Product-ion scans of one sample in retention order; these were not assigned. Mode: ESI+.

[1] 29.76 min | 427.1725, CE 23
(427.173 100) / (227.136 17) / (217.747 16) / (388.791 15) / (269.243 15) / (84.890 15).

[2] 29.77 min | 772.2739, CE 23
(758.708 100) / (107.967 98) / (80.948 96) / (694.500 88) / (665.861 87) / (633.568 85) / (237.749 84).

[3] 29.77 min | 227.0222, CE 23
(90.977 100) / (96.182 86) / (89.610 79) / (54.167 78) / (81.679 78) / (162.328 77) / (129.436 73) / (65.600 70) / (103.703 70) / (121.829 69).

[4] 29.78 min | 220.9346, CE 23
(90.977 100) / (164.480 29) / (88.693 29) / (67.065 28) / (64.681 28) / (115.477 28) / (213.488 25).

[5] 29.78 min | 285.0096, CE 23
(66.262 100) / (207.623 100) / (89.933 95) / (78.475 93) / (59.175 91) / (204.711 90).

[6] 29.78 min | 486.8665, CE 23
(378.877 100) / (99.021 99) / (386.934 95) / (385.052 88) / (125.034 86) / (215.772 84) / (357.005 80).

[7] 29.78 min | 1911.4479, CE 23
(202.089 100) / (1427.215 66) / (1140.190 64) / (864.805 64) / (636.568 64) / (1064.987 63) / (183.763 59) / (673.214 58) / (280.031 53) / (292.222 50).

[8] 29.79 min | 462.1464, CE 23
(256.510 100) / (383.875 91) / (65.123 89) / (231.000 89) / (165.616 84) / (285.702 83) / (82.538 80) / (119.470 79) / (83.679 73).

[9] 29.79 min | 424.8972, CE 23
(229.207 100) / (324.952 78) / (70.907 76) / (89.025 74) / (119.937 72).

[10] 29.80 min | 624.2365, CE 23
(341.358 100) / (476.410 93) / (608.598 89) / (295.104 88) / (212.760 83).

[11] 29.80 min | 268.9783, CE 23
(268.977 100) / (76.028 94) / (106.106 92) / (84.503 92) / (167.715 90).

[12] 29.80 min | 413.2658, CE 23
(413.266 100) / (86.050 20) / (248.730 20) / (343.900 20).

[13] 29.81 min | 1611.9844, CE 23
(188.965 100) / (426.859 99) / (254.856 99) / (911.180 99) / (193.436 94) / (890.020 94) / (403.934 94) / (554.949 93) / (210.981 92) / (205.643 90).

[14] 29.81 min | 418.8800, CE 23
(232.778 100) / (307.072 94) / (78.943 91) / (107.023 90) / (404.944 87) / (67.908 84) / (122.116 84) / (51.037 82).

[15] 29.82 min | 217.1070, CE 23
(217.107 100) / (155.070 35) / (125.159 25).

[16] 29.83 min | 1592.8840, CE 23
(1403.365 100) / (383.207 83) / (301.745 81) / (637.921 80) / (590.601 76) / (279.386 75) / (192.646 74) / (318.557 73) / (153.486 69).

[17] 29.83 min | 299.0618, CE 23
(299.061 100) / (92.873 67) / (177.042 62) / (295.038 62) / (120.927 62) / (294.721 61) / (107.014 57) / (78.054 54).

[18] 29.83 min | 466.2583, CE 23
(63.636 100) / (116.691 86) / (275.580 80) / (62.006 77) / (227.298 74) / (135.124 73) / (130.617 73).

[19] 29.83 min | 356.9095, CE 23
(287.007 100) / (91.057 55) / (73.047 54) / (70.036 33) / (233.899 32) / (287.351 31) / (307.367 29) / (262.059 28) / (57.943 28) / (179.077 26).

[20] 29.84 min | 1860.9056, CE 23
(1638.094 100) / (357.651 90) / (1112.418 87) / (504.526 83) / (484.032 81) / (199.813 78) / (1048.263 78) / (419.296 77) / (259.546 69) / (268.056 68).

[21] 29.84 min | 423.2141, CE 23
(423.214 100) / (277.893 9) / (371.995 9) / (233.839 9) / (238.940 8) / (310.828 8) / (128.959 8) / (59.907 8) / (227.791 8) / (270.030 7).

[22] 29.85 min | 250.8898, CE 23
(135.080 100) / (81.105 91) / (75.044 90) / (143.905 89) / (60.993 85) / (62.039 79).

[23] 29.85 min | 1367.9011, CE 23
(359.968 100) / (502.365 98) / (753.625 96) / (694.411 95) / (277.854 95) / (241.844 93) / (211.908 93) / (361.701 90) / (556.144 88) / (245.728 80).

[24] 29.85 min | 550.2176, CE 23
(291.156 100) / (409.016 90) / (375.165 83) / (278.966 83) / (62.958 73).

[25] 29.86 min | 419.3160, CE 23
(153.988 100) / (399.073 97) / (368.739 94) / (396.885 85) / (205.816 84) / (181.795 84) / (209.155 80) / (77.063 79) / (62.989 78) / (101.961 78).

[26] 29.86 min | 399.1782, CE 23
(399.178 100) / (377.949 3) / (50.041 3) / (79.085 2) / (94.082 2).

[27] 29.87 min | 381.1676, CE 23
(381.167 100) / (312.861 12) / (354.383 8) / (149.950 7) / (51.932 7) / (88.978 7) / (269.776 7) / (118.891 6).

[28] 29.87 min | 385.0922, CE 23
(385.092 100) / (152.083 18) / (253.764 18) / (273.716 17) / (95.949 16) / (89.927 16) / (209.267 15).

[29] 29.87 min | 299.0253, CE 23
(225.127 100) / (256.782 64) / (285.010 63) / (250.161 58).

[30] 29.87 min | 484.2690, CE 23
(484.276 100) / (131.861 35) / (155.131 34) / (104.875 33) / (171.047 33) / (91.119 32) / (150.863 31) / (335.854 30).

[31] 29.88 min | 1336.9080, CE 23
(298.204 100) / (182.993 100) / (758.277 95) / (402.115 94) / (547.259 91) / (217.788 90) / (639.091 90) / (374.025 87).

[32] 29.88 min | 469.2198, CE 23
(469.219 100) / (363.923 31) / (67.941 28) / (102.103 27).

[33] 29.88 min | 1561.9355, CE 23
(1059.037 100) / (403.839 93) / (158.514 92) / (240.213 90) / (353.128 85).

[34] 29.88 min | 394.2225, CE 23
(50.070 100) / (166.057 100) / (65.059 94) / (273.711 93).

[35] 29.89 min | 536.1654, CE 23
(299.062 100) / (415.038 51) / (281.051 50) / (503.108 40) / (101.871 33) / (364.879 32) / (509.032 30) / (355.423 29) / (58.948 29) / (194.045 27).

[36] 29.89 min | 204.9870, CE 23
(204.987 100) / (88.978 14) / (171.903 11) / (105.881 10).

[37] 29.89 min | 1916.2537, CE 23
(151.388 100) / (268.649 92) / (289.069 92) / (156.728 80).

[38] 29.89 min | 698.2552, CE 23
(239.095 100) / (369.122 79) / (295.103 70) / (88.979 60) / (589.252 59) / (115.085 57) / (387.276 51) / (171.973 48) / (195.152 47).

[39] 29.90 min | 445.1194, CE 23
(359.029 100) / (429.088 35) / (227.044 30) / (106.139 28) / (354.664 28) / (83.895 28) / (80.012 27) / (171.129 26) / (249.098 25).

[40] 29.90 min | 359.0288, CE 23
(293.314 100) / (77.964 100) / (342.423 88) / (268.066 88).

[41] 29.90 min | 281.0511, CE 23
(281.051 100) / (202.066 59) / (60.065 43) / (136.093 43) / (266.934 42) / (166.941 38) / (71.946 37) / (229.005 36).

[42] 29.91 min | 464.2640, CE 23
(234.996 100) / (460.514 86) / (210.029 81) / (59.072 76) / (67.024 71).

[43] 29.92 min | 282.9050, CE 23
(174.954 100) / (99.922 91).

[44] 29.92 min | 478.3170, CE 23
(264.515 100) / (145.747 89) / (52.061 89) / (72.385 87) / (68.217 86) / (59.287 82).

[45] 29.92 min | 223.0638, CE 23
(223.064 100) / (207.032 20) / (215.778 14).

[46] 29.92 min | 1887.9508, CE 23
(708.666 100) / (762.358 96) / (565.033 96) / (331.636 92) / (268.239 86) / (754.444 86) / (224.582 83) / (287.552 80) / (275.948 80).

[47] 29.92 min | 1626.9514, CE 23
(234.093 100) / (1543.516 100) / (1306.272 91) / (1237.328 86) / (173.566 86) / (428.719 86) / (373.637 83) / (195.939 82) / (795.174 78).

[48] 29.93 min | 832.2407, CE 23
(355.070 100) / (299.062 31) / (429.088 20) / (221.085 19) / (415.035 19) / (239.095 19) / (281.050 11) / (359.029 10) / (412.449 9) / (769.805 9).

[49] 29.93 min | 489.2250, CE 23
(489.225 100) / (80.626 8) / (408.048 8) / (155.238 7) / (157.545 7) / (56.610 7) / (150.832 7) / (244.698 6).

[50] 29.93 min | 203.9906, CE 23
(203.991 100) / (78.355 19) / (71.447 19) / (81.155 18) / (48.481 17) / (57.547 17) / (49.228 16) / (55.063 15).

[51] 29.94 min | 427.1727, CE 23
(427.172 100) / (53.030 17) / (80.994 15) / (148.121 14).

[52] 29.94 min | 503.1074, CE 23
(299.061 100) / (415.036 48) / (167.055 29) / (149.045 27) / (281.050 25) / (330.923 20) / (196.253 20) / (80.979 20) / (165.080 19) / (320.343 19).

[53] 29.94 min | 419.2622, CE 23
(194.217 100) / (358.974 99) / (77.968 93) / (260.202 91) / (77.087 91) / (52.937 84).

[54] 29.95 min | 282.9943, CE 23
(109.810 100) / (74.619 97) / (86.910 92) / (177.392 90) / (196.645 88) / (100.464 87) / (116.783 87) / (64.428 86) / (60.059 85).

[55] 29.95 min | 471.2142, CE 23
(471.213 100) / (216.823 27) / (334.711 25) / (309.837 23) / (273.746 23).

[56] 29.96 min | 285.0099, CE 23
(66.012 100) / (226.781 93) / (221.788 90) / (185.022 88) / (245.868 87) / (214.024 86).

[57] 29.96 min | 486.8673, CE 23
(161.225 100) / (81.581 93) / (68.425 85) / (213.857 81) / (109.828 81).

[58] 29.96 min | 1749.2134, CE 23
(203.071 100) / (1682.579 99) / (1423.417 91) / (151.523 90) / (1539.160 86).

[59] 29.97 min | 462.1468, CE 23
(85.112 100) / (265.614 100) / (103.712 97) / (52.258 96) / (98.578 94) / (66.344 94) / (76.298 91) / (107.316 90) / (190.227 90) / (136.486 90).

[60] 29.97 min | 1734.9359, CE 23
(301.852 100) / (255.266 89) / (787.556 89) / (781.475 87) / (175.938 79).

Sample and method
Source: Homo sapiens
Instrument: Thermo Orbitrap Exploris 240
Preparation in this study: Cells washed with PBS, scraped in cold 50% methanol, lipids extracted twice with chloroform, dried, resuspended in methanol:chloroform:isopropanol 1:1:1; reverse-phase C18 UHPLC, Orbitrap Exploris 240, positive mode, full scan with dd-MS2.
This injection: material: cultured fibroblast cells; time: 72 hours post infection; treatment: HCMV infection (TB40/E-GFP); strain: HFF-hTERT fibroblasts
Data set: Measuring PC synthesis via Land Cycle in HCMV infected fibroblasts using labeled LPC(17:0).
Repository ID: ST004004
